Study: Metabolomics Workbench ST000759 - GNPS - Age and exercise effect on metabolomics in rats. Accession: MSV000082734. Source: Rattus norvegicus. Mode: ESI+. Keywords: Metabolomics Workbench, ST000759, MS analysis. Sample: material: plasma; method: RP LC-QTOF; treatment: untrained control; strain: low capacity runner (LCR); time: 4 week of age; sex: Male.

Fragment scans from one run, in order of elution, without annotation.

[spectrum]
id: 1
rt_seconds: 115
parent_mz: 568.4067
#Ion m/z,height
510.3560,1.00
568.4091,0.16
184.0735,0.12
492.3441,0.07

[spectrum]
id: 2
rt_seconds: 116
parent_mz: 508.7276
#Ion m/z,height
88.1138,1.00
184.0739,0.33
104.1074,0.29
124.9977,0.18
100.1146,0.16
379.0971,0.16

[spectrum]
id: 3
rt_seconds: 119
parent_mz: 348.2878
#Ion m/z,height
348.2922,1.00
331.0049,0.61
113.0596,0.26
252.9993,0.17
176.9868,0.16
98.9867,0.14
313.1860,0.13
174.9953,0.10
254.9980,0.09
235.1617,0.08
331.1753,0.07
331.2922,0.05
313.2385,0.05
331.2473,0.03

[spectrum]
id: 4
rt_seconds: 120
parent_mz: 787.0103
#Ion m/z,height
532.3363,1.00
473.2633,0.27
787.0118,0.24

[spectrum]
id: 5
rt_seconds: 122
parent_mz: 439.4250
#Ion m/z,height
239.1494,1.00
240.1529,0.85
422.3573,0.73
133.0851,0.30
89.0611,0.20
134.0888,0.10
177.1127,0.07
88.1138,0.06
319.1924,0.05
151.0965,0.04
195.1223,0.04
90.0645,0.04
178.1157,0.04

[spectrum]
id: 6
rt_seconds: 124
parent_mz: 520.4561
#Ion m/z,height
503.2552,1.00
520.4581,0.64
447.1935,0.35
313.1195,0.25
184.0729,0.14
100.1136,0.08
369.1887,0.05
283.1149,0.04
502.3280,0.04

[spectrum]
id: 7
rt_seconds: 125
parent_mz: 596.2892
#Ion m/z,height
596.2876,1.00
88.1129,0.27
536.1952,0.05
536.1708,0.04
536.2841,0.02
560.4583,0.02
552.1890,0.02
552.2188,0.02
536.2563,0.02
88.0789,0.02
279.1179,0.01
497.2815,0.01
455.1355,0.01
132.1372,0.01

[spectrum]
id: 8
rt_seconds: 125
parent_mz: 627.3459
#Ion m/z,height
627.3415,1.00
97.0756,0.48
139.1237,0.06
610.2884,0.06
610.2309,0.04
139.1333,0.03
184.0755,0.02
610.2553,0.01

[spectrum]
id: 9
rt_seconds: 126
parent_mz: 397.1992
#Ion m/z,height
397.2012,1.00
119.0857,0.68
263.1266,0.14
197.1228,0.09
352.3260,0.08
133.0631,0.06
135.0794,0.06
117.0693,0.05
175.0196,0.04
287.1395,0.04
157.0965,0.04
295.1958,0.03
296.1946,0.03
379.3441,0.03

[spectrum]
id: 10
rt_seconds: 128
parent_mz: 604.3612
#Ion m/z,height
604.3632,1.00
546.3506,0.33
487.2762,0.15
74.0981,0.12
531.2799,0.08
341.3045,0.04
116.1443,0.02
146.9801,0.02
435.1719,0.01
116.1093,0.01
544.2625,0.01

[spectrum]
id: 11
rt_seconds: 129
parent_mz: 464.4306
#Ion m/z,height
464.4309,1.00
88.1127,0.65
310.3149,0.21
292.2996,0.19
446.3059,0.14
171.1334,0.04
346.2072,0.03
404.1479,0.03
404.2217,0.03
431.0767,0.02

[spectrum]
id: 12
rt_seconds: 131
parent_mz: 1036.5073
#Ion m/z,height
531.2750,1.00
1036.5083,0.45
548.3007,0.44
397.2000,0.06
119.0853,0.05
547.3556,0.03
411.1828,0.03

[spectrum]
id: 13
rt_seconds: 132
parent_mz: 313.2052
#Ion m/z,height
295.1945,1.00
149.0242,0.32
91.0560,0.25
313.2097,0.10
205.0844,0.07

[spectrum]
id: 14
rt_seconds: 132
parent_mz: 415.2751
#Ion m/z,height
295.1946,1.00
355.2157,0.15
355.2489,0.07

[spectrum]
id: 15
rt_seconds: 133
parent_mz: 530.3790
#Ion m/z,height
530.3784,1.00
471.3056,0.32
341.3048,0.12
347.3119,0.04
104.1080,0.01

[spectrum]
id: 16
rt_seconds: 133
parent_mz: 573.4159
#Ion m/z,height
573.4150,1.00
453.1833,0.23
317.1869,0.05
543.3453,0.03
513.2013,0.02
513.2486,0.02
487.2895,0.02
555.4271,0.02
546.3415,0.02
546.3617,0.01
457.1532,0.01
555.4453,0.01
532.1635,0.01
104.1064,0.01

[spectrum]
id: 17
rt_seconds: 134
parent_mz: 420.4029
#Ion m/z,height
88.1130,1.00
420.4044,0.75
171.1389,0.32
325.0441,0.14
313.0039,0.11
371.1124,0.10
360.2200,0.10
403.1380,0.09
300.1893,0.08
403.3059,0.07
360.1985,0.05
237.0864,0.05
299.1830,0.05
266.9963,0.04

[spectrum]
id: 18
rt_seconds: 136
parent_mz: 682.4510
#Ion m/z,height
554.3361,1.00
622.3403,0.85
682.4539,0.39
104.1073,0.08
562.3151,0.08
506.2910,0.07
605.1954,0.07
350.3240,0.05

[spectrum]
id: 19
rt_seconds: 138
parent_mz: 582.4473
#Ion m/z,height
524.3707,1.00
184.0735,0.11
506.3605,0.08

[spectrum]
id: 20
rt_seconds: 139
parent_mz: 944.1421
#Ion m/z,height
944.1332,1.00
546.3527,0.26
816.0120,0.21
884.2993,0.06
104.1073,0.06
487.2760,0.05
901.4769,0.04
805.0433,0.02
562.3264,0.02
546.3926,0.02
547.3554,0.01

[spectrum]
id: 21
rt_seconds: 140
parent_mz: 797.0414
#Ion m/z,height
546.3519,1.00
524.3709,0.76
797.0380,0.42
487.2826,0.18
506.3611,0.06
184.0728,0.05
104.1074,0.03

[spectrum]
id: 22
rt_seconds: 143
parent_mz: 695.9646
#Ion m/z,height
554.8355,1.00
695.9638,0.46
554.3342,0.41
104.1066,0.10
605.1906,0.10
664.2636,0.05
262.0843,0.05
563.3232,0.04
562.3191,0.04
665.2669,0.04

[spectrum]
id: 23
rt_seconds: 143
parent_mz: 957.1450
#Ion m/z,height
957.1430,1.00
546.3505,0.45
816.0155,0.20
487.2836,0.08
104.1082,0.05
901.4617,0.05
562.3264,0.02
844.5571,0.02
901.5051,0.01

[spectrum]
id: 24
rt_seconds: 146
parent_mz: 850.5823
#Ion m/z,height
850.5895,1.00
546.3539,0.60
465.2364,0.15
487.2811,0.13
568.3373,0.06

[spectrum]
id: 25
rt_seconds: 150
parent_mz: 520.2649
#Ion m/z,height
377.0917,1.00
503.2303,0.94
520.2665,0.52
433.1528,0.45
321.0291,0.37
147.0209,0.12
459.2198,0.05
375.8940,0.05
184.0711,0.04
477.2373,0.03
447.1707,0.03

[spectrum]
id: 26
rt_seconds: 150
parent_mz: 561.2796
#Ion m/z,height
561.2856,1.00
59.0624,0.06
501.2156,0.06
502.2914,0.05
479.2012,0.02
455.1282,0.02
146.9874,0.02
356.3325,0.01
479.2272,0.01
457.2731,0.01
543.4845,0.01
501.2949,0.01
104.1049,0.01
525.3810,0.01

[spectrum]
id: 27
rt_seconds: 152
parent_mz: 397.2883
#Ion m/z,height
397.2940,1.00
119.0855,0.24
263.1272,0.10
133.0684,0.06
315.2243,0.03
216.9454,0.02
379.3597,0.02
113.0629,0.02
91.0580,0.02
263.1523,0.01
84.0784,0.01
135.0761,0.01

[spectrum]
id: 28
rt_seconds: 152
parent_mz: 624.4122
#Ion m/z,height
624.4101,1.00
562.3033,0.17
562.3365,0.14
59.0637,0.11
564.1505,0.08
564.3315,0.08
184.0726,0.07
506.3005,0.04
506.2846,0.03
185.0741,0.02
100.1118,0.02
88.1137,0.02
220.1830,0.02
185.0880,0.02

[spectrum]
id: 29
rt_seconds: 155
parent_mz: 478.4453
#Ion m/z,height
478.4478,1.00
88.1133,1.00

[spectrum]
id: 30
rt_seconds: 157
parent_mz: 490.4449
#Ion m/z,height
490.4481,1.00
310.2133,0.47
100.1127,0.27
309.2103,0.22
370.2339,0.13
369.2402,0.07
369.2693,0.05
430.2550,0.05
370.2776,0.04
391.3515,0.03
83.0841,0.02
430.2854,0.02
488.8972,0.02

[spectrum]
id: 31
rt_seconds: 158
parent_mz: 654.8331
#Ion m/z,height
637.3041,1.00
581.2421,0.55
638.3096,0.36
525.1799,0.16
582.2464,0.12
337.0233,0.06
393.0866,0.05
469.1170,0.03

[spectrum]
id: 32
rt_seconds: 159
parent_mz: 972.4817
#Ion m/z,height
637.3047,1.00
654.3323,0.31
972.4798,0.25
581.2419,0.17

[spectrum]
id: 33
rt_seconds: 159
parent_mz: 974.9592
#Ion m/z,height
637.3041,1.00
974.9586,0.81
659.2860,0.75
654.3294,0.21
581.2417,0.15
638.3075,0.10
639.3115,0.09
966.4451,0.06
640.3082,0.05

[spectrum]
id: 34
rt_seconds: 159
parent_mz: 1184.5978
#Ion m/z,height
531.2732,1.00
1184.5944,0.51
637.3052,0.11
548.2989,0.10
397.1992,0.05
654.3318,0.04

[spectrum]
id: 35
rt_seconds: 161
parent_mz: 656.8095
#Ion m/z,height
639.3120,1.00
637.3037,0.75
583.2474,0.36
656.8098,0.24
581.2425,0.23
582.2455,0.09
654.3344,0.09
527.1866,0.08
525.1805,0.07
526.1878,0.04
638.3062,0.03

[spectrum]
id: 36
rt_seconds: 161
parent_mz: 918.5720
#Ion m/z,height
637.3048,1.00
918.5805,0.79
581.2436,0.24
282.2793,0.04

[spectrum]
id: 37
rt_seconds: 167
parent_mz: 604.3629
#Ion m/z,height
604.3629,1.00
74.0978,0.18
531.2760,0.14
546.3581,0.03
119.0847,0.03
411.1813,0.01
586.4711,0.01
487.2740,0.01
88.1127,0.01
263.1310,0.01
397.2083,0.01
551.2996,0.01
544.1711,0.01
517.2648,0.01

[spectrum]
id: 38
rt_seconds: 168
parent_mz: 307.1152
#Ion m/z,height
187.0286,1.00
247.0860,0.87
98.9787,0.66
307.1197,0.44
265.1663,0.29
263.0177,0.29
104.9940,0.26
247.0428,0.22
290.1639,0.18
158.9962,0.18
149.0189,0.17
204.9808,0.15
89.1152,0.13
102.1278,0.11

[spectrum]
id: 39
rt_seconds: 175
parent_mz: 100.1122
#Ion m/z,height
55.0574,1.00
100.1138,0.89
83.0871,0.85
53.0428,0.05

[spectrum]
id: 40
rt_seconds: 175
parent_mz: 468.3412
#Ion m/z,height
283.1742,1.00
451.3652,0.42
89.0605,0.16
177.1125,0.14
133.0876,0.13
450.3300,0.07
283.2098,0.07
425.2967,0.06
425.3150,0.06
433.3655,0.05
195.1238,0.05
433.3188,0.04
415.3288,0.04
285.8835,0.03

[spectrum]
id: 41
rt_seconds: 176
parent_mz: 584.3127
#Ion m/z,height
584.3129,1.00
539.2545,0.66
159.0798,0.16
483.1865,0.14
231.0748,0.04
497.2740,0.04
175.0148,0.03
231.0841,0.03
253.1267,0.03
107.0505,0.03
373.1013,0.03
371.2281,0.02
575.8312,0.02

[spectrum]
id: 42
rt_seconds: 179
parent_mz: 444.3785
#Ion m/z,height
444.3793,1.00
59.0629,0.47
324.2273,0.19
384.2603,0.06
323.2260,0.06
427.3077,0.04
315.1734,0.02
427.2504,0.02
310.2156,0.01

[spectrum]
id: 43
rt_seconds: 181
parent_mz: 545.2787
#Ion m/z,height
435.1650,1.00
545.2785,0.53
229.0025,0.36
183.0411,0.18
379.1074,0.12
165.0307,0.05

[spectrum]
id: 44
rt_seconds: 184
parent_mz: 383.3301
#Ion m/z,height
323.2259,1.00
383.3307,0.21

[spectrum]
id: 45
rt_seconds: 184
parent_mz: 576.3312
#Ion m/z,height
531.2708,1.00
576.3361,0.70
119.0863,0.29
397.1984,0.15
263.1262,0.08
307.1191,0.07
559.3793,0.06
411.1778,0.06
133.0655,0.06
133.0836,0.03

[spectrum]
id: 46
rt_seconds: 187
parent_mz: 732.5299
#Ion m/z,height
672.5204,1.00
612.5027,0.36
313.2075,0.26
547.3332,0.22
547.3146,0.20
367.2929,0.19
345.3067,0.16
431.2626,0.13
447.2723,0.12
177.0898,0.12
387.2448,0.12
671.5092,0.12
184.0749,0.11
327.2262,0.11

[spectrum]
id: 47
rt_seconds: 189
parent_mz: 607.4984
#Ion m/z,height
323.2255,1.00
607.4944,0.63
547.2402,0.03

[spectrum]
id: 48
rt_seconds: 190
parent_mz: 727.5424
#Ion m/z,height
667.5182,1.00
443.2688,0.16
607.4964,0.15
309.2101,0.13
323.2257,0.11
383.2506,0.09
727.5403,0.07

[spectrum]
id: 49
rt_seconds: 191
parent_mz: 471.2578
#Ion m/z,height
471.2562,1.00
436.2897,0.20
328.2930,0.19
454.3000,0.06
413.2673,0.04
327.2914,0.03
323.2245,0.03
411.2809,0.02
456.3064,0.01
454.3328,0.01
127.0140,0.01

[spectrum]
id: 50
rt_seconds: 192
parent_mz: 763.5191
#Ion m/z,height
763.5136,1.00
727.5403,0.22
653.5026,0.14
309.2112,0.13
635.4901,0.10
401.2577,0.07
419.2233,0.07
690.4642,0.05
383.2472,0.04
475.2924,0.02
703.4616,0.01
690.4391,0.01
616.4218,0.01
419.3495,0.01

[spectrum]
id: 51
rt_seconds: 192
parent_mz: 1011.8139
#Ion m/z,height
1011.8093,1.00
667.5173,0.83
727.5409,0.10
309.2083,0.04

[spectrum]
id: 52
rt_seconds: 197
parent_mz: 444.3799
#Ion m/z,height
444.3809,1.00
59.0633,0.39
324.2292,0.07
384.2449,0.02
427.3071,0.02
323.2302,0.02

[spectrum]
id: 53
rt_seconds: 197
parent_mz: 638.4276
#Ion m/z,height
638.4261,1.00
59.0629,0.16
582.2811,0.06
354.1908,0.03
581.2515,0.02
621.3006,0.01
578.2003,0.01
353.1898,0.01
165.0294,0.01
582.2314,0.01
621.3294,0.01
578.1713,0.01
526.2219,0.01

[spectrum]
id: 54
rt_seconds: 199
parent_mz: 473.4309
#Ion m/z,height
413.2692,1.00
473.4345,0.73
88.1136,0.65
59.0631,0.12
353.2390,0.04
301.1408,0.03

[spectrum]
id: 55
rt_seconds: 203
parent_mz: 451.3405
#Ion m/z,height
59.0619,1.00
59.0689,0.21
60.0657,0.17
330.9694,0.17
434.1318,0.14
347.0348,0.14
59.0818,0.14
88.1135,0.09
60.0901,0.08
149.0243,0.07
89.1160,0.07
409.3806,0.05
102.1302,0.04
61.0851,0.04

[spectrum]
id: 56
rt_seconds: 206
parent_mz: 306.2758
#Ion m/z,height
306.2781,1.00
88.1146,0.15
131.0790,0.04
264.1327,0.03
289.2739,0.03
246.1031,0.02
219.1740,0.02
113.0594,0.02
201.9988,0.02
73.0680,0.02
84.0804,0.01
149.0232,0.01
271.1547,0.01
201.8967,0.01

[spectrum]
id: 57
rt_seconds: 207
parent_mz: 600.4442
#Ion m/z,height
177.0912,1.00
415.2527,1.00
133.0858,0.23
583.4388,0.13
541.3249,0.11
540.2497,0.10
89.0602,0.09
133.0642,0.07
265.1675,0.07
541.3446,0.05
371.2281,0.05
583.4101,0.04
547.5027,0.03

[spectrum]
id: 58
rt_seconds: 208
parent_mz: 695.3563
#Ion m/z,height
580.5366,1.00
678.5151,0.22
578.6895,0.16
413.2673,0.13
59.0645,0.09
635.1871,0.04

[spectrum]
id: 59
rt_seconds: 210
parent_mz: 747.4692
#Ion m/z,height
618.3209,1.00
747.4760,0.60
562.2540,0.47
506.1936,0.46
674.3755,0.35
730.4410,0.23
276.0968,0.13
177.0911,0.12
600.3098,0.08
438.2126,0.08
413.2674,0.07
400.1506,0.06
456.2174,0.05
178.0921,0.04

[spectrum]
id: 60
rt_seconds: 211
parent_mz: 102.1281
#Ion m/z,height
102.1295,1.00
60.0478,0.46
60.0839,0.36
74.0988,0.02
58.0666,0.02

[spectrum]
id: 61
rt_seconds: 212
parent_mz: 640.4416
#Ion m/z,height
640.4439,1.00
447.3803,0.79
580.2141,0.10
536.2274,0.10
250.1789,0.10
493.4040,0.04
171.1411,0.04
578.2146,0.03
543.3909,0.03

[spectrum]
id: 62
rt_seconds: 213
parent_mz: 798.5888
#Ion m/z,height
391.2843,1.00
149.0232,0.18
798.5883,0.11
279.1591,0.07
167.0339,0.05
261.1490,0.03

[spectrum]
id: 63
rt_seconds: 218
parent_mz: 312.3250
#Ion m/z,height
312.3266,1.00
256.2636,0.18
295.1917,0.03
221.1156,0.02
295.2462,0.02
295.2166,0.02
165.0546,0.01
225.1635,0.01
57.0721,0.01
239.1231,0.01
295.1700,0.01
149.0216,0.01
144.1436,0.01
267.1424,0.01

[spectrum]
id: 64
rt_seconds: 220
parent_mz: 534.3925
#Ion m/z,height
534.3932,1.00
88.1133,0.32
439.1327,0.09
474.2797,0.08
397.0448,0.05
517.2956,0.05
143.1211,0.04
144.1187,0.03
419.1664,0.03
427.0862,0.03
144.1622,0.02
517.2250,0.02
144.1084,0.02
532.7001,0.01

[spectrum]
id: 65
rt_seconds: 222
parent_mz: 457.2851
#Ion m/z,height
397.2924,1.00
457.2864,0.68
401.2222,0.35
337.2432,0.30
323.2244,0.24
285.1628,0.13
345.1620,0.12
173.0415,0.10
289.0952,0.08
246.1023,0.07
155.0318,0.06
415.2996,0.04
397.2523,0.04

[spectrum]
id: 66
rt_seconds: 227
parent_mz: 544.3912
#Ion m/z,height
167.9935,1.00
184.0724,0.75
88.1142,0.72
413.2663,0.70
509.3379,0.58
227.0860,0.37
135.0768,0.31
485.3519,0.29
421.9655,0.27
526.3104,0.22
245.1071,0.20
413.2909,0.20
173.0950,0.17
154.1206,0.11

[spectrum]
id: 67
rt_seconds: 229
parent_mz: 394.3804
#Ion m/z,height
59.0622,1.00
394.3796,0.72
151.0289,0.48
150.0258,0.43
149.0214,0.28
377.3300,0.20
152.0301,0.15
195.1241,0.11
281.1651,0.09
169.0418,0.08
307.1758,0.06
311.1365,0.06
57.0750,0.05
113.1374,0.04

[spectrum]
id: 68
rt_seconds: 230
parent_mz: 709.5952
#Ion m/z,height
425.3105,1.00
709.5969,0.32
692.5710,0.28
175.1315,0.07
309.2770,0.05
117.0899,0.04
233.1728,0.03
291.2138,0.03

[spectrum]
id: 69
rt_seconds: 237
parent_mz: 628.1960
#Ion m/z,height
371.1024,1.00
355.0701,0.94
628.1959,0.74
445.1194,0.30
223.0641,0.24
266.9985,0.23
281.0529,0.18
341.0181,0.17
429.0879,0.15
593.1564,0.10
207.0334,0.07
297.0829,0.07
611.1643,0.06
611.3165,0.04

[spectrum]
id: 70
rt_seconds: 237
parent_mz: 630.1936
#Ion m/z,height
630.1934,1.00
357.0670,0.58
373.1002,0.57
371.1039,0.38
372.1051,0.24
355.0725,0.24
447.1244,0.21
281.0536,0.15
356.0672,0.14
223.0641,0.12
283.0484,0.12
531.2740,0.11
431.0825,0.10
595.1696,0.10

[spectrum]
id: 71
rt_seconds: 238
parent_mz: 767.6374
#Ion m/z,height
483.3530,1.00
767.6347,0.64
750.6103,0.33
175.1326,0.08
233.1742,0.06
291.2174,0.04
117.0914,0.04

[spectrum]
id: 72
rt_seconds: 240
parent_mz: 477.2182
#Ion m/z,height
435.1710,1.00
477.2125,0.66
229.0038,0.55
183.0411,0.30
165.0362,0.11
379.0941,0.10
416.9469,0.08
147.0186,0.07
417.1625,0.06
117.0124,0.06
379.1139,0.06
159.0185,0.05
214.9603,0.05
294.8667,0.04

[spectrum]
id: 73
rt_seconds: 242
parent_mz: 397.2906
#Ion m/z,height
397.2904,1.00
173.0448,0.18
155.0333,0.06
285.1724,0.06
276.9462,0.04
338.9631,0.04
285.1543,0.03
88.1117,0.03
216.9579,0.03
216.9437,0.03
232.8997,0.03
256.9630,0.02
234.9008,0.02
209.1387,0.02

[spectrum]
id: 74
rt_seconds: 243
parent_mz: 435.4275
#Ion m/z,height
88.1145,1.00
100.1129,0.71
352.2021,0.53
417.3553,0.25
352.1663,0.20
400.3229,0.18
59.0650,0.16
375.1519,0.14
375.1984,0.14
375.2422,0.14
334.1920,0.13
315.0430,0.13
313.2831,0.10
348.3162,0.10

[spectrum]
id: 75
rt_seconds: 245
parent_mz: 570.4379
#Ion m/z,height
570.4376,1.00
177.0905,0.52
371.2091,0.11
133.0649,0.05
489.4689,0.04
553.4814,0.02
535.4766,0.02
517.4605,0.02
510.2513,0.02

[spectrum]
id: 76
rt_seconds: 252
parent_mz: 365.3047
#Ion m/z,height
365.3022,1.00
203.0541,0.09
282.1320,0.07
199.0149,0.04
281.1923,0.04
330.2408,0.04
200.9778,0.03
305.1342,0.03
185.0419,0.03
88.1155,0.03
198.0969,0.03
347.3296,0.03
282.1723,0.02
282.2007,0.02

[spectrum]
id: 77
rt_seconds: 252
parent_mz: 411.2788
#Ion m/z,height
351.2569,1.00
394.2941,0.05
88.1127,0.05
350.9651,0.03

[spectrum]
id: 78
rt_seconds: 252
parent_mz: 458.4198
#Ion m/z,height
88.1133,1.00
458.4190,0.94
398.2936,0.63
423.3645,0.17
173.0394,0.15
397.2947,0.11
285.1574,0.08
441.3359,0.08
255.1844,0.04
423.3441,0.04
398.0644,0.04

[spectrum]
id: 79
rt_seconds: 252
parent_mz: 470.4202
#Ion m/z,height
470.4171,1.00
100.1124,0.53
351.2534,0.15
352.2619,0.08
410.3096,0.06
88.1194,0.06
284.1712,0.05
83.0871,0.05
285.1711,0.04
284.1852,0.04
351.2705,0.02

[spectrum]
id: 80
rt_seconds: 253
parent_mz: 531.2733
#Ion m/z,height
351.2556,1.00
411.2776,0.46
531.2709,0.28
119.0862,0.14
411.3133,0.09
369.2636,0.08
471.3476,0.07
411.2388,0.07
141.1379,0.03

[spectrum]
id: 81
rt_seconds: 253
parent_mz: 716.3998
#Ion m/z,height
699.3856,1.00
716.4056,0.78
565.3032,0.67
563.3049,0.60
391.2816,0.47
699.3610,0.42
699.5353,0.33
119.0847,0.33
656.3057,0.32
594.1649,0.31
395.2029,0.25
431.2216,0.20
271.1275,0.16
285.1670,0.13

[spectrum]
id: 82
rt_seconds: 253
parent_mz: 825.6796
#Ion m/z,height
541.3942,1.00
825.6772,0.70
808.6494,0.32
175.1339,0.08
233.1745,0.05
291.2133,0.04
117.0915,0.04

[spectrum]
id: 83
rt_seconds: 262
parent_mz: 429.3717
#Ion m/z,height
429.3716,1.00
411.3730,0.13
88.1135,0.12
165.0926,0.07
102.1286,0.07
383.3384,0.06
325.0202,0.05
393.3481,0.04

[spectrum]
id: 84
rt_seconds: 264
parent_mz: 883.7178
#Ion m/z,height
599.4367,1.00
883.7200,0.92
866.6937,0.33
175.1327,0.07
233.1753,0.06
291.2173,0.05
117.0913,0.03
349.2585,0.03

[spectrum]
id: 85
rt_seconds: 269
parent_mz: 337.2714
#Ion m/z,height
321.3206,1.00
216.9454,0.72
279.0889,0.70
320.2803,0.62
125.1030,0.55
254.1245,0.44
277.0013,0.35
254.1492,0.22
320.3038,0.19
59.0615,0.13
236.0973,0.11
127.0802,0.08
98.9771,0.07

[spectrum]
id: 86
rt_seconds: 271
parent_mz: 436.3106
#Ion m/z,height
436.3109,1.00
376.2898,0.63
391.2845,0.43
149.0225,0.36
167.0338,0.07
374.2715,0.07
279.1576,0.07
419.1581,0.04
261.1490,0.03
113.1330,0.03
419.3134,0.03
372.2596,0.03
394.2997,0.02
98.9762,0.02

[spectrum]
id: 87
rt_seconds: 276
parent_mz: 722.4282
#Ion m/z,height
722.4289,1.00
102.1292,0.29
621.3093,0.14
100.1137,0.01
509.1849,0.01

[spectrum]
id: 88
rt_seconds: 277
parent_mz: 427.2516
#Ion m/z,height
427.2511,1.00
179.0009,0.25
164.9830,0.11
247.0611,0.10
88.1127,0.06
409.3612,0.05
329.1457,0.04
180.9784,0.03
322.9430,0.02
192.9813,0.02
343.1593,0.02
289.9324,0.01
194.9952,0.01
179.0232,0.01

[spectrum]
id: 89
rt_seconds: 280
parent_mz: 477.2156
#Ion m/z,height
417.1589,1.00
335.1777,0.48
361.0966,0.37
279.1151,0.26
271.2058,0.15
223.0519,0.14
305.0337,0.13
215.1417,0.11
477.2158,0.08
213.1617,0.03
243.1726,0.03

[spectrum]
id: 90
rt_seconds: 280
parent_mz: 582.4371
#Ion m/z,height
565.2468,1.00
431.3347,0.74
565.4113,0.62
413.3264,0.59
582.4352,0.30
509.1848,0.21
453.1182,0.07
129.0545,0.07
547.4065,0.07
279.1151,0.05
223.0505,0.05
335.1753,0.05
267.2656,0.04
147.0656,0.03

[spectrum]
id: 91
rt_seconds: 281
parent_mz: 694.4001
#Ion m/z,height
694.3998,1.00
621.3103,0.22
579.5347,0.11
74.0983,0.10
509.1855,0.03
565.2485,0.02
453.1253,0.01
